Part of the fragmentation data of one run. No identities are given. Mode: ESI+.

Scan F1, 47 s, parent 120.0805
mz,intensity
120.080,100
103.050,8

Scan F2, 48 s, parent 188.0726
mz,intensity
188.073,100
181.948,7
170.060,7
159.972,2
155.079,3
146.062,26
145.944,3
145.082,2
144.074,6
143.118,12
132.106,13
118.060,3
116.069,3
116.054,3
86.099,2

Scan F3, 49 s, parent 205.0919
mz,intensity
205.095,29
189.078,11
188.074,100
170.063,4
159.090,5
146.060,10

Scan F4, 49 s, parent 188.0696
mz,intensity
172.061,14
171.111,25
170.051,25
159.096,10
148.108,14
147.083,15
146.056,100
145.073,14
144.039,15
143.109,52
142.101,21
132.116,20
132.092,15
128.965,15
119.969,19
118.077,21
116.058,17
115.054,12
113.022,19
95.085,28

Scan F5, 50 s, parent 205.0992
mz,intensity
189.068,15
188.068,100
170.062,5
159.089,4
146.058,8

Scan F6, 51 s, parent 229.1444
mz,intensity
210.186,38
207.967,41
193.113,17
192.152,34
184.119,32
183.103,100
165.060,52
149.057,32
132.100,60
118.076,21
86.087,35

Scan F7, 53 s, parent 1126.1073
mz,intensity
922.995,5
921.985,27
206.089,10
205.087,100
189.064,6
188.062,47

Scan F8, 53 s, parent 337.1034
mz,intensity
335.303,19
335.250,53
335.213,92
335.176,47
335.135,51
315.152,41
293.191,48
277.210,45
253.027,100
207.074,64
205.104,69

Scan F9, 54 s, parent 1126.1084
mz,intensity
923.024,8
922.018,26
206.102,14
205.097,100
203.137,5
189.075,6
188.071,55

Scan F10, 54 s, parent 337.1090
mz,intensity
337.105,100
335.176,15
335.129,14
333.165,15
315.157,19
314.142,16
313.157,18
310.222,14
297.155,10
295.850,9
295.137,11
293.180,11
291.115,19
257.304,5
249.836,5
197.078,15
110.071,22

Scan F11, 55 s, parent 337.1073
mz,intensity
335.279,24
335.245,71
319.306,43
315.160,32
313.118,55
311.209,100
311.160,36
309.132,58
303.047,37
289.092,55
277.194,41
275.210,34
189.074,56
173.105,53
165.060,46
157.126,37
147.080,49
130.054,68

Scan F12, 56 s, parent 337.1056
mz,intensity
337.101,100
335.188,6
334.194,7
331.214,9
320.189,6
313.146,7
311.183,10
291.066,5
282.174,5
281.168,15
277.229,3
257.167,6
247.107,4
149.064,10
134.043,11

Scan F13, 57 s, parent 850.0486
mz,intensity
850.049,61
809.072,14
809.013,33
808.326,6
808.020,100
718.907,5
693.995,5
677.006,7
675.982,17
656.039,5
609.478,6
584.000,5
583.937,9
564.022,6
543.980,11
523.951,7
471.961,7
451.975,6
449.977,5
431.947,6
429.990,5
411.952,10
368.975,5
360.940,8
359.944,7
319.934,15
317.944,7
313.207,5
305.071,6
299.923,5
287.993,8
256.976,6
245.962,7
235.981,6
193.998,7
96.006,6

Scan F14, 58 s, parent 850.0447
mz,intensity
850.042,53
810.050,6
809.083,12
808.995,13
808.008,100
696.018,6
677.050,5
676.960,5
675.981,15
656.005,8
599.346,5
581.076,5
561.386,5
543.974,5
541.999,5
464.089,5
451.955,5
440.024,5
416.936,5
389.009,9
384.988,8
359.948,11
348.410,6
344.943,7
339.926,5
317.938,7
293.227,5
279.947,5
265.163,6
256.972,6
246.928,7
232.932,7
232.918,5
228.916,7
199.096,5
175.991,8

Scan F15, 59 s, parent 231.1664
mz,intensity
231.167,100
229.203,13
219.133,9
215.136,17
212.218,21
197.117,12
196.139,18
184.121,16
184.098,12
173.096,13
162.969,18
154.903,11
118.059,12
86.096,17

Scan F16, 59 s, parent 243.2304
mz,intensity
234.996,82
217.082,60
216.027,73
207.146,84
205.203,81
200.145,100
198.061,49
187.143,65
183.184,66
161.029,54
152.067,34
149.121,59
135.110,63
101.057,76

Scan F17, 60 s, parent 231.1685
mz,intensity
212.964,35
191.066,37
185.169,100
175.148,50
175.111,80
162.003,69
157.022,81
119.087,77
117.075,49
115.073,50

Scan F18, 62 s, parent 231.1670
mz,intensity
229.213,31
215.005,45
213.159,66
196.170,45
195.166,58
185.145,63
185.122,49
184.118,100
156.086,13
155.039,64
152.148,45
121.073,60
115.999,64
111.056,45

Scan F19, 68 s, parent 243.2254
mz,intensity
226.029,47
207.026,92
206.155,51
203.054,84
203.023,55
181.096,84
165.169,53
136.060,77
125.103,100
103.084,51

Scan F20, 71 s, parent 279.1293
mz,intensity
263.246,47
256.966,46
252.074,63
245.242,60
240.054,39
235.155,45
234.146,46
221.062,54
191.113,50
166.099,19
149.039,52
136.079,100
123.117,54
120.088,42
116.074,80
113.032,19
107.092,51

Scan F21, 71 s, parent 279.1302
mz,intensity
279.129,100
277.191,7
277.142,14
277.127,11
263.251,18
263.149,16
263.085,3
260.117,12
257.066,7
257.041,9
255.104,11
251.075,13
245.236,16
214.089,15
208.976,12
203.101,16
181.159,11
179.083,20
167.995,13
164.182,14
163.072,11
156.064,16
149.078,23
141.088,19
136.076,19
131.057,22
116.080,18
116.063,26

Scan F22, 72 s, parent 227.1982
mz,intensity
227.198,73
211.098,56
210.184,72
209.197,70
193.029,52
192.186,52
191.176,86
183.108,100
181.118,59
149.127,66
139.104,57
137.130,76
129.093,50
124.125,51
121.096,71
118.089,94
96.011,91

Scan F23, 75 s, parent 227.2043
mz,intensity
221.030,28
209.187,100
191.176,61
188.974,26
186.953,35
183.104,93
149.137,58
139.986,30
138.102,36
135.117,32
118.084,27
111.117,41

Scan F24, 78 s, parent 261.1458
mz,intensity
249.037,45
245.134,77
244.113,100
243.228,73
215.138,77
215.047,54
198.115,58
170.116,11
145.094,49
133.104,99
132.098,58
131.049,68

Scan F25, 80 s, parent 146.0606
mz,intensity
146.065,100
131.963,15
122.984,17
121.963,22
85.059,24

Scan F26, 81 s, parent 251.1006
mz,intensity
249.161,80
214.176,100
192.115,18
152.035,73

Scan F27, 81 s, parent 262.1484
mz,intensity
262.148,58
246.100,19
245.110,12
244.111,27
221.151,15
219.207,12
217.114,4
205.106,14
198.105,25
132.101,100
130.052,20
87.100,17

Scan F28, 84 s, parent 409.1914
mz,intensity
407.278,6
367.142,6
359.262,10
327.157,9
315.190,12
311.193,7
311.126,13
304.091,10
299.194,9
297.176,6
279.119,8
275.084,8
265.090,10
206.103,12
205.098,100
190.793,6
189.075,30
188.071,48
175.060,9
163.033,14
128.068,12
110.074,15

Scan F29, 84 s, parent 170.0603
mz,intensity
170.062,100
148.979,19
146.954,19
109.069,5

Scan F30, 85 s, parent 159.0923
mz,intensity
159.093,100
153.958,7
141.084,7
132.085,6
128.950,10
125.001,16
118.943,14
113.959,14
97.972,11

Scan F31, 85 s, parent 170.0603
mz,intensity
151.108,96
140.048,100
99.079,22
99.045,57

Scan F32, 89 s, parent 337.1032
mz,intensity
337.102,100
331.206,5
299.184,13
295.230,4
294.051,10
279.233,6
277.038,3
251.130,5
238.037,8
219.145,7
183.016,6
166.090,7
120.081,3

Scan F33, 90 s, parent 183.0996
mz,intensity
183.099,100
177.987,20
165.052,9
161.973,6
159.970,73
141.958,9
115.979,9
113.962,7

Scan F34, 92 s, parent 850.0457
mz,intensity
850.045,50
809.003,13
808.000,100
706.016,4
675.970,12
655.961,7
631.171,3
583.973,7
582.762,3
564.984,5
563.992,7
543.967,3
523.961,5
452.937,3
451.954,7
431.948,4
418.263,3
417.124,3
414.955,4
368.015,4
367.079,4
348.977,5
344.131,3
333.179,3
328.965,6
319.937,6
299.934,6
297.940,4
248.924,4
246.930,4
245.937,10
236.966,4
229.162,4
157.996,4

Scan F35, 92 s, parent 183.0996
mz,intensity
183.096,100
166.092,24
160.967,7
159.962,27
149.984,18
141.959,17
131.964,19
122.059,9
116.977,16
100.072,5
95.084,23
85.027,30

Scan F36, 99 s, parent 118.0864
mz,intensity
118.579,3
118.085,100
118.047,10

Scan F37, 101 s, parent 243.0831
mz,intensity
243.084,100
225.114,10
222.008,2
207.136,23
206.198,6
203.018,12
201.184,16
187.168,6
185.085,8
183.177,10
165.056,11
128.117,3
127.112,6
125.892,3
125.096,8
103.076,9
83.079,4

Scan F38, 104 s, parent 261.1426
mz,intensity
245.132,29
245.093,96
244.120,100
243.983,36
243.231,66
235.076,13
221.063,38
199.119,45
198.112,73
130.051,70
86.100,43

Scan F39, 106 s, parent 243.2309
mz,intensity
243.235,100
217.187,12
209.153,13
207.206,28
207.167,21
206.198,17
201.180,20
199.184,22
192.819,5
189.161,15
189.135,21
167.141,15
151.110,23
138.126,19
109.103,33
86.100,31

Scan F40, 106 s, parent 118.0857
mz,intensity
118.219,4
118.085,100

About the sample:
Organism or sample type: Homo sapiens
MS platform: maXis
Preparation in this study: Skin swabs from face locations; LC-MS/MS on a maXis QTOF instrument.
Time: day 14, 84 hours after use
Treatment: Colgate facial cleanser
Material: facial skin swab
Title: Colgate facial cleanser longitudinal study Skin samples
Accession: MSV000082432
